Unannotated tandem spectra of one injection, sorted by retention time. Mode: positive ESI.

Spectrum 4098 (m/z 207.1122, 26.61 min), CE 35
132.946, 47
136.167, 2
145.025, 13
148.989, 4
151.028, 100
178.878, 12
189.103, 39
189.790, 4
198.831, 3

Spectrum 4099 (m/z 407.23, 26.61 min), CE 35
167.132, 2
195.059, 8
213.184, 100
260.106, 3
292.043, 4
310.142, 87
365.955, 3
389.282, 5
392.409, 4

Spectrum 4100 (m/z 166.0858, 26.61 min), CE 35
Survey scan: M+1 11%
120.090, 16
120.972, 100
149.999, 10

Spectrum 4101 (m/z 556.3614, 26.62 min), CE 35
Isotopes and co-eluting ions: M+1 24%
274.248, 14
391.155, 100
501.749, 8
516.158, 81
538.604, 71

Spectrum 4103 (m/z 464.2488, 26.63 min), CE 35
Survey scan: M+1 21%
194.977, 3
213.156, 4
252.103, 2
310.228, 100
349.195, 7

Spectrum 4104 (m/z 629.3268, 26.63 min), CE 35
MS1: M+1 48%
239.095, 38
463.995, 50
519.589, 100
555.416, 46
610.537, 33
620.459, 35

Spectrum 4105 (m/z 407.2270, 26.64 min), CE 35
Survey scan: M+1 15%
194.960, 4
213.102, 100
289.318, 3
310.247, 82

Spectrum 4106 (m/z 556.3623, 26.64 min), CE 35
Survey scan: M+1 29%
265.137, 2
279.036, 3
391.067, 100
419.370, 3
427.210, 2
446.232, 6
458.087, 11
466.013, 12
467.561, 4
517.797, 14
526.643, 7
533.792, 13
534.595, 20
538.281, 38
539.057, 7

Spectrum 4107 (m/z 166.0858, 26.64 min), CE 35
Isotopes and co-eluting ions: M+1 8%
120.122, 19
120.944, 100
148.833, 3
149.996, 13

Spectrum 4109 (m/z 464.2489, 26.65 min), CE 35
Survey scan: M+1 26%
213.083, 2
252.076, 3
310.186, 100
349.293, 7

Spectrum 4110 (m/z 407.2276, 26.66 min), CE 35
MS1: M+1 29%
195.102, 5
213.142, 100
310.279, 73
361.051, 3
389.376, 4
397.832, 5

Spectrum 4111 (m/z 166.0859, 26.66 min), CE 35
120.002, 15
120.978, 100
148.929, 2
149.939, 10

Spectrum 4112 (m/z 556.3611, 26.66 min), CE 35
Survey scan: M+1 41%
193.189, 4
274.073, 2
278.271, 5
279.254, 2
333.179, 8
337.397, 3
352.197, 8
363.362, 6
372.966, 31
391.064, 100
395.198, 12
412.354, 5
415.096, 31
427.046, 14
443.465, 11
458.036, 6
461.454, 6
497.951, 5
506.678, 5
510.237, 10
526.431, 27
536.231, 18
538.030, 15
547.395, 18

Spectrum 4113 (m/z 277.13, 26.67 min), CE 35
109.993, 18
137.830, 4
156.060, 11
192.092, 9
210.158, 5
215.065, 13
231.084, 93
235.231, 7
259.079, 100

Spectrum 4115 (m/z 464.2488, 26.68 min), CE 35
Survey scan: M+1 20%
213.174, 3
252.199, 4
310.172, 100
349.276, 7

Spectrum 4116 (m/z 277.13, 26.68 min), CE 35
109.945, 12
137.901, 2
156.047, 9
192.066, 4
210.252, 2
215.140, 6
231.106, 93
235.101, 7
259.135, 100

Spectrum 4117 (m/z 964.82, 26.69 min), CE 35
538.053, 100

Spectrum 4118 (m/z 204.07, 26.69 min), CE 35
114.856, 40
158.085, 28
163.036, 4
185.979, 100
186.907, 19

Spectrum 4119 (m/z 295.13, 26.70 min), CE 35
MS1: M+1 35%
120.036, 80
129.941, 7
147.986, 87
249.080, 24
260.095, 15
277.083, 100
278.177, 3

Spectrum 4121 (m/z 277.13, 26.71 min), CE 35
110.007, 13
138.005, 3
155.957, 9
192.076, 8
210.116, 3
215.161, 10
231.083, 81
235.189, 5
259.056, 100

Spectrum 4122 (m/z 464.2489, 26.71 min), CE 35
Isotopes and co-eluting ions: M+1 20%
213.122, 4
214.240, 3
252.060, 3
310.174, 62
311.283, 100
350.384, 7
408.257, 3
447.276, 5
448.404, 2

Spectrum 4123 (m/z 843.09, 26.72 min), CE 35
472.643, 100
774.554, 65

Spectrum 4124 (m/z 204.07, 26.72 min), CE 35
114.942, 33
133.111, 2
158.037, 26
162.905, 3
176.075, 2
186.001, 100
186.944, 15

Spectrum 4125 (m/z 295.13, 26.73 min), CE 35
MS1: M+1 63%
102.039, 4
120.004, 82
129.944, 17
131.956, 3
148.031, 89
220.028, 3
230.824, 3
249.216, 34
249.922, 5
258.950, 3
260.168, 38
265.925, 2
277.139, 100
278.288, 5

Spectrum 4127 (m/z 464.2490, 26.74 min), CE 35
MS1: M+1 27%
252.001, 3
253.136, 5
310.233, 58
311.221, 100
350.363, 18
402.405, 2
419.060, 4
447.311, 4

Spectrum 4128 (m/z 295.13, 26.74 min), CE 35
102.938, 4
119.988, 71
129.941, 14
148.012, 86
226.166, 3
249.224, 27
249.984, 4
254.060, 2
258.792, 3
260.267, 16
277.195, 100

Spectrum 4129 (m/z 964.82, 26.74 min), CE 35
799.252, 100
869.015, 27
904.735, 34

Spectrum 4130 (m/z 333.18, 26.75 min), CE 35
113.615, 100
256.932, 52
270.976, 28
315.402, 43
316.118, 37

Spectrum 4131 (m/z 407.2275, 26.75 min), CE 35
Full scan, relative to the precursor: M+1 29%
196.177, 6
213.200, 100
214.161, 92
310.331, 44
311.263, 56
318.301, 7
364.849, 7
366.981, 3
371.895, 4
377.401, 4
390.107, 22
390.945, 5
393.025, 29
397.443, 13
399.842, 13

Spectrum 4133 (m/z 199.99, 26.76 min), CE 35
158.889, 100

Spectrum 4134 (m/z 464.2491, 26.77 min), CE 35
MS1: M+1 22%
195.132, 4
196.020, 3
213.205, 3
214.161, 3
252.135, 3
310.206, 67
311.261, 100
349.296, 4
350.286, 12
410.671, 3
411.408, 2
420.430, 4
442.139, 4

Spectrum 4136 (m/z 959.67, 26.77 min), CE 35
622.879, 76
778.057, 100

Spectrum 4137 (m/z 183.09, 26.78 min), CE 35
68.881, 2
128.973, 11
141.925, 45
146.846, 39
164.922, 100

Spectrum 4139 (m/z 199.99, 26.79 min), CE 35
158.890, 100

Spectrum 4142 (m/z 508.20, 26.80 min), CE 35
166.112, 59
305.043, 32
342.843, 19
346.237, 27
378.153, 31
393.376, 45
435.659, 29
462.185, 50
489.525, 23
496.850, 100

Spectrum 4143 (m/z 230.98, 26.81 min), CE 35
86.045, 5
96.908, 2
118.153, 5
140.893, 100
160.054, 13
172.167, 2
174.860, 3
184.936, 6
189.891, 35
207.928, 11
213.042, 68
214.146, 21

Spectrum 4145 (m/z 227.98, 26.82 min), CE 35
186.868, 100
210.065, 4

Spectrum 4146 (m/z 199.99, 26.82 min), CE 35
158.838, 100

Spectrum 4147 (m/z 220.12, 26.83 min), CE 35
115.839, 2
174.142, 5
178.919, 3
184.085, 21
202.063, 100

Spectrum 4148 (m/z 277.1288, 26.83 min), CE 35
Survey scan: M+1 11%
109.861, 6
111.043, 5
156.184, 2
156.958, 6
192.030, 2
193.092, 5
210.863, 4
216.138, 10
231.245, 6
232.153, 89
233.992, 2
236.905, 4
260.087, 100
266.174, 3
268.762, 3

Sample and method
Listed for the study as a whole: food metagenome, blank sample
Instrument: LTQ-FT (Thermo Fisher Scientific)
This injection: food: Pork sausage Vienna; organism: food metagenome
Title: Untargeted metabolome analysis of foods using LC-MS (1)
